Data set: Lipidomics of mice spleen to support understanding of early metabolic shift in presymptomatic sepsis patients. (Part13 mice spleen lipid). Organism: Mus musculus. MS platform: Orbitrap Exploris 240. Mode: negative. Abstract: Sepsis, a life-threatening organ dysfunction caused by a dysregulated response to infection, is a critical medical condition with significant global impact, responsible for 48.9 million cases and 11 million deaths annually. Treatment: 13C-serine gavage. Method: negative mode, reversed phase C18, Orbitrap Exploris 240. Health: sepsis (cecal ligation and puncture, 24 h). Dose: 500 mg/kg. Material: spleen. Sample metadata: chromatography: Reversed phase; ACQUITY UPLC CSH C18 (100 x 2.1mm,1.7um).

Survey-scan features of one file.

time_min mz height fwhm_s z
8.56 840.515 2.5e5 11 1
8.60 255.822 2.3e5 43 -
8.65 722.513 2.2e5 9 1
8.66 303.939 1.2e5 35 -
8.68 942.538 1.4e5 11 1
8.70 880.567 2.6e5 10 1
8.70 1008.146 1.2e5 10 1
8.71 743.139 3.4e5 13 -
8.72 1026.071 1.4e5 10 1
8.74 748.528 6.2e5 10 1
8.74 947.181 2.4e5 11 1
8.74 1028.067 1.5e5 10 1
8.74 1007.146 1.4e5 10 -
8.74 833.189 1.1e5 11 1
8.75 744.139 2.4e5 13 -
8.75 745.138 1.8e5 14 1
8.78 871.163 1.3e5 11 -
8.78 869.165 1.2e5 11 -
8.78 870.166 1.1e5 10 -
8.79 221.889 1.1e5 43 -
8.81 709.552 2.4e5 8 1
8.83 778.560 4.5e5 11 1
8.85 913.581 5.6e5 8 1
8.86 764.523 4.9e5 12 -
8.86 816.576 3.1e5 11 1
8.86 766.537 2.8e5 10 1
8.86 968.554 1.9e5 10 1
8.86 263.889 1.6e5 46 -
8.87 906.584 3.2e5 10 1
8.89 740.523 5.5e5 9 1
8.89 765.526 2.4e5 14 -
8.89 1036.541 1.1e5 11 -
8.91 308.908 1.4e5 53 -
8.92 494.106 2.3e5 18 1
8.93 798.544 2.6e5 9 1
8.94 893.154 2.7e5 9 -
8.94 894.156 2.5e5 9 1
8.95 1090.124 3.5e5 10 1
8.95 512.166 2.4e5 39 1
8.95 1013.088 2.3e5 10 -
8.95 803.105 1.5e5 9 -
8.95 910.434 1.4e5 10 -
8.95 804.105 1.3e5 6 1
8.97 982.428 2.5e5 10 -
8.97 1132.133 1.7e5 8 1
8.98 981.426 1.5e5 9 -
8.98 821.484 1.4e5 10 1
8.98 1468.014 1.3e5 7 1
8.99 884.487 3.3e5 8 1
8.99 504.135 2.1e5 21 -
8.99 867.436 2.0e5 8 -
8.99 1050.417 1.9e5 9 1
8.99 936.432 1.2e5 9 -
8.99 904.482 1.1e5 8 1
9.00 920.457 5.6e5 10 1
9.00 858.487 5.1e5 10 1
9.00 1446.034 3.7e5 7 1
9.00 780.471 3.0e5 9 1
9.00 421.226 2.7e5 9 -
9.00 1015.087 2.6e5 8 1
9.00 988.444 2.6e5 9 1
9.00 995.077 2.3e5 8 1
9.00 491.359 2.3e5 15 -
9.00 836.494 2.0e5 8 1
9.00 842.460 1.8e5 9 1
9.00 1131.134 1.6e5 8 -
9.00 856.494 1.6e5 8 1
9.00 926.475 1.5e5 10 -
9.00 983.431 1.3e5 10 1
9.01 493.242 5.9e5 74 -
9.01 820.479 3.1e5 9 -
9.01 951.233 2.5e5 25 1
9.01 1014.088 2.4e5 8 -
9.01 806.474 2.3e5 10 -
9.01 807.485 2.1e5 10 1
9.01 868.443 1.8e5 9 1
9.01 864.613 1.6e5 11 1
9.01 848.458 1.2e5 8 -
9.02 202.079 7.6e5 22 -
9.02 922.579 1.7e5 12 1
9.02 930.623 1.4e5 10 -
9.02 785.509 1.2e5 9 -
9.03 502.138 3.9e5 22 -
9.03 203.087 2.2e5 22 -
9.03 954.231 1.3e5 25 1
9.04 970.203 2.8e5 7 1
9.05 1021.200 5.5e5 7 1
9.05 947.180 2.1e5 9 1
9.05 843.584 1.9e5 9 1
9.05 978.172 1.3e5 6 1
9.06 943.184 3.9e5 8 1
9.06 946.578 2.1e5 10 1
9.06 998.082 1.5e5 10 1
9.06 863.162 1.4e5 8 1
9.07 1026.161 7.8e5 12 -
9.07 1025.159 7.5e5 13 -
9.07 1006.123 2.8e5 7 1
9.07 889.197 2.4e5 9 1
9.07 461.116 2.0e5 11 1
9.07 1030.158 1.3e5 12 -
9.07 977.171 1.3e5 7 -
9.08 1456.073 1.9e5 6 1
9.10 667.141 1.9e5 10 1
9.12 1027.160 7.5e5 12 1
9.12 752.523 5.8e5 10 1
9.12 766.539 3.4e5 12 -
9.12 801.127 2.2e5 8 -
9.12 731.104 1.8e5 9 -
9.12 981.116 1.7e5 12 1
9.13 953.122 5.8e5 11 -
9.13 954.122 5.6e5 10 1
9.13 816.515 4.0e5 16 -
9.13 1044.493 2.3e5 14 1
9.13 1071.168 2.2e5 9 -
9.13 1073.165 2.0e5 13 -
9.13 863.525 1.6e5 12 -
9.13 803.125 1.5e5 7 -
9.14 790.539 2.3e5 9 1
9.14 802.127 1.9e5 7 -
9.14 879.489 1.3e5 17 -
9.15 768.531 7.7e5 12 1
9.15 969.486 3.0e5 9 -
9.15 1038.477 2.3e5 13 1
9.15 946.474 1.2e5 16 -
9.16 976.505 5.5e5 14 1
9.16 830.522 3.9e5 11 1
9.16 836.519 3.1e5 11 -
9.16 862.520 2.8e5 14 -
9.16 915.538 2.5e5 12 1
9.16 817.519 2.2e5 16 -
9.16 1482.091 2.1e5 10 1
9.16 898.494 1.8e5 13 1
9.16 893.541 1.3e5 8 -
9.16 522.195 1.3e5 36 -
9.16 779.469 1.1e5 8 -
9.17 1072.168 1.9e5 12 -
9.17 904.605 1.4e5 10 1
9.17 767.542 1.4e5 13 -
9.17 718.539 1.3e5 9 -
9.18 770.530 3.2e5 12 1
9.18 207.976 2.8e5 39 -
9.18 924.491 1.2e5 13 -
9.18 1074.166 1.2e5 13 -
9.19 249.978 5.8e5 17 1
9.19 914.534 5.0e5 13 -
9.19 983.536 2.4e5 11 1
9.19 892.540 2.0e5 11 -
9.19 352.853 1.9e5 4 -
9.19 205.988 1.3e5 8 -
9.21 878.486 2.9e5 16 -
9.21 837.522 1.5e5 12 -
9.21 930.504 1.4e5 14 -
9.21 960.527 1.4e5 12 -
9.21 982.522 1.2e5 14 -
9.21 760.528 1.2e5 10 1
9.21 926.491 1.1e5 10 -
9.22 221.025 7.5e5 48 -
9.22 231.932 1.7e5 36 -
9.22 965.493 1.5e5 8 -
9.22 970.490 1.3e5 12 -
9.22 966.480 1.3e5 14 -
9.23 1106.463 1.4e5 14 -
9.24 815.599 2.8e5 12 1
9.24 1037.474 1.5e5 12 -
9.26 860.541 1.2e5 10 -
9.27 881.607 2.3e5 21 1
9.28 814.596 5.4e5 12 -
9.30 299.002 4.5e5 132 1
9.35 492.109 1.6e5 13 1
9.36 228.960 1.2e5 132 -
9.37 346.018 2.5e5 73 1
9.38 256.955 8.1e5 111 -
9.38 204.974 1.7e5 72 -
9.40 271.921 1.4e5 24 -
9.41 725.532 2.6e5 25 1
9.41 857.540 1.5e5 14 -
9.41 877.214 1.3e5 26 1
9.42 864.532 1.2e5 12 -
9.43 252.997 1.9e5 48 -
9.45 724.528 5.6e5 24 -
9.45 935.536 5.3e5 14 1
9.45 796.547 2.8e5 14 -
9.45 1070.508 2.3e5 16 -
9.45 1018.495 1.1e5 14 -
9.45 1065.495 1.1e5 15 -
9.46 940.549 5.0e5 15 -
9.46 874.569 2.9e5 14 1
9.46 1003.524 2.7e5 15 -
9.46 995.502 1.6e5 14 -
9.46 804.477 1.5e5 14 -
9.46 1063.489 1.2e5 16 -
9.47 1085.128 6.0e5 10 1
9.48 794.547 6.1e5 14 1
9.48 856.538 3.0e5 15 -
9.48 1064.492 2.1e5 14 -
9.48 1009.550 1.7e5 14 1
9.48 924.508 1.6e5 14 1
9.49 934.533 9.5e5 14 -
9.49 1002.520 5.0e5 15 -
9.49 1032.122 1.4e5 10 -
9.49 801.613 1.4e5 9 1
9.50 990.166 5.8e5 9 1
9.50 821.565 2.7e5 14 1
9.50 941.553 2.4e5 14 1
9.50 888.536 2.0e5 15 1
9.50 918.555 1.7e5 14 -
9.50 863.535 1.5e5 11 -
9.50 1071.511 1.4e5 12 -
9.50 239.903 1.3e5 72 -
9.50 797.549 1.2e5 14 -
9.51 731.105 1.9e5 11 1
9.51 1132.479 1.4e5 16 1
9.51 1031.119 1.4e5 9 -
9.51 956.523 1.2e5 15 1
9.51 728.523 1.2e5 10 1
9.52 933.214 2.2e5 10 -
9.52 935.212 2.1e5 9 -
9.52 992.487 1.3e5 32 -
9.53 971.109 7.2e5 10 -
9.53 1005.219 1.2e5 8 -
9.54 1008.538 1.5e5 16 -
9.54 889.251 1.2e5 9 1
9.54 1022.094 1.2e5 7 1
9.55 1007.124 5.1e5 12 -
9.55 921.150 4.1e5 10 1
9.55 971.203 3.4e5 11 1
9.55 889.197 3.3e5 9 1
9.55 962.079 2.6e5 9 1
9.55 934.215 2.0e5 10 -
9.55 1030.117 1.5e5 9 -
9.55 936.211 1.4e5 9 1
9.55 996.187 1.1e5 9 1
9.57 970.108 9.5e5 10 -
9.57 943.184 7.3e5 11 1
9.57 998.094 3.1e5 11 1
9.57 1009.123 2.9e5 12 1
9.57 875.145 2.6e5 12 1
9.57 863.163 2.2e5 9 1
9.57 1011.195 1.3e5 7 -
9.58 973.106 7.2e5 10 1
9.58 977.171 3.1e5 10 1
9.58 960.078 2.0e5 8 1
9.59 1006.124 5.8e5 12 -
9.59 970.202 4.2e5 11 -
9.59 760.528 2.6e5 10 1
9.59 827.628 1.6e5 10 1
9.60 750.543 7.9e5 12 1
9.60 1008.123 4.6e5 11 -
9.60 1095.219 1.6e5 9 1
9.60 1048.014 1.2e5 7 -
9.61 996.095 3.5e5 11 1
9.61 982.225 1.6e5 11 1
9.63 802.127 1.3e5 12 -
9.64 981.225 1.8e5 11 -
9.65 774.544 6.3e5 11 1
9.66 595.099 1.6e5 13 1
9.66 810.526 1.6e5 12 1
9.68 492.109 1.9e5 50 1
9.68 801.126 1.7e5 13 -
9.69 661.369 9.7e5 8 1
9.69 225.897 3.1e5 32 -
9.69 697.346 2.6e5 7 1
9.69 595.487 1.7e5 8 1
9.70 696.486 1.4e5 7 1
9.70 608.506 1.2e5 9 1
9.71 671.398 8.3e5 9 1
9.71 652.473 3.7e5 9 1
9.71 239.949 3.6e5 24 -
9.71 536.504 1.5e5 9 1
9.71 352.853 1.2e5 5 -
9.72 681.427 3.9e5 9 1
9.72 872.499 1.2e5 10 1
9.72 834.526 1.2e5 9 -
9.73 743.139 2.2e5 10 1
9.73 665.367 1.3e5 8 1
9.74 1120.523 1.2e5 14 1
9.75 1085.128 7.8e5 8 1
9.75 858.526 7.5e5 11 1
9.75 988.484 2.5e5 11 -
9.75 877.214 1.6e5 8 1
9.75 848.498 1.4e5 10 1
9.76 923.582 6.0e5 11 1
9.76 920.497 4.8e5 11 1
9.76 844.562 3.8e5 11 1
9.76 1013.088 3.2e5 8 1
9.76 461.116 2.4e5 9 1
9.76 593.122 2.1e5 11 -
9.76 776.554 1.9e5 18 1
9.76 912.549 1.4e5 12 1
9.76 814.597 1.3e5 11 1
9.76 939.561 1.3e5 11 -
9.76 745.138 1.2e5 10 1
9.76 986.555 1.2e5 11 -
9.76 507.121 1.2e5 14 1
9.77 1052.535 3.1e5 11 1
9.78 926.514 2.0e5 10 1
9.78 906.555 1.9e5 9 -
9.78 989.487 1.4e5 11 -
9.78 888.505 1.1e5 11 1
9.78 1045.518 1.1e5 11 1
9.80 984.549 5.8e5 12 1
9.80 894.155 3.0e5 23 1
9.80 990.566 2.7e5 11 1
9.80 494.244 1.6e5 22 -
9.80 297.047 1.6e5 12 -
9.80 1114.507 1.3e5 12 1
9.81 594.123 1.4e5 9 1
9.82 960.548 2.0e5 12 1
9.83 893.153 3.7e5 24 -
9.83 898.578 3.4e5 15 1
9.83 871.581 1.4e5 14 -
9.83 938.552 1.3e5 12 -
9.85 984.041 4.6e5 7 1
9.85 992.073 4.6e5 7 1
9.85 982.044 4.2e5 8 1
9.85 996.076 3.0e5 11 1
9.85 977.151 2.0e5 9 1
9.85 1066.073 1.2e5 7 1
9.86 1056.043 3.1e5 9 1
9.86 229.874 2.4e5 133 -
9.86 1051.010 1.4e5 8 -
9.86 820.562 1.2e5 13 -
9.87 963.118 5.4e5 9 1
9.87 1037.119 3.8e5 8 1
9.87 1028.160 1.8e5 26 1
9.88 1048.012 3.7e5 9 1
9.89 1046.014 2.9e5 10 1
9.89 816.555 1.9e5 10 1
9.89 308.908 1.3e5 56 -
9.91 1071.167 3.4e5 10 1
9.91 690.508 2.8e5 10 1
9.93 967.110 1.7e5 12 1
9.94 1139.155 1.6e5 9 1
9.95 736.528 2.3e5 12 1
9.97 221.842 5.3e5 40 -
9.97 205.840 4.5e5 36 -
9.97 219.892 1.3e5 37 -
9.97 969.103 1.2e5 9 1
9.99 219.845 8.0e5 54 -
10.01 257.819 2.1e5 35 -
10.02 221.889 1.2e5 35 -
10.03 207.837 4.6e5 37 -
10.04 1082.120 1.5e5 9 1
10.04 303.939 1.3e5 32 -
10.06 748.528 6.3e5 12 1
10.07 255.822 2.1e5 35 -
10.08 1021.183 3.1e5 11 1
10.08 1097.198 1.6e5 9 1
10.10 743.139 2.5e5 13 1
10.10 1019.181 2.3e5 11 1
10.10 983.205 2.1e5 15 1
10.11 766.539 2.2e5 12 1
10.13 215.868 4.2e5 39 -
10.13 217.866 2.9e5 51 -
10.13 229.921 2.5e5 39 -
10.13 595.100 2.1e5 9 -
10.13 231.918 1.7e5 39 -
10.14 313.968 1.2e5 39 -
10.15 1102.087 2.6e5 10 1
10.15 1139.065 1.3e5 10 1
10.15 1039.117 1.3e5 9 -
10.15 1053.168 1.2e5 15 1
10.16 803.105 4.7e5 9 1
10.16 724.528 3.3e5 11 1
10.16 1074.093 2.8e5 11 1
10.16 772.594 2.1e5 10 1
10.16 608.526 1.9e5 9 1
10.16 1037.118 1.9e5 9 -
10.16 1036.117 1.8e5 9 -
10.16 1092.059 1.5e5 11 -
10.16 1005.169 1.3e5 10 -
10.16 838.598 1.3e5 11 1
10.16 1137.066 1.1e5 11 -
10.17 875.145 9.3e5 9 1
10.17 898.578 8.4e5 12 1
10.17 960.549 4.3e5 12 1
10.17 1079.187 3.7e5 9 1
10.17 1100.089 2.3e5 10 1
10.17 1003.169 2.3e5 9 -
10.17 1029.194 2.0e5 7 -
10.17 1001.171 1.7e5 10 -
10.17 882.553 1.5e5 13 -
10.17 888.550 1.4e5 12 -
10.17 596.101 1.3e5 9 -
10.18 1007.165 5.0e5 10 1
10.18 820.562 2.9e5 12 1
10.18 1030.191 2.2e5 7 1
10.18 1002.172 1.9e5 8 -
10.18 847.582 1.4e5 11 -
10.20 341.049 3.1e5 72 -
10.20 1038.117 1.8e5 9 -
10.20 1093.060 1.4e5 10 1
10.20 1127.167 1.4e5 9 1
10.20 1136.066 1.4e5 9 -
10.21 1028.536 2.7e5 12 1
10.21 1072.094 2.5e5 12 1
10.21 966.565 2.3e5 13 1
10.21 1138.064 1.7e5 11 -
10.21 1096.524 1.4e5 13 1
10.22 1004.169 1.6e5 9 -
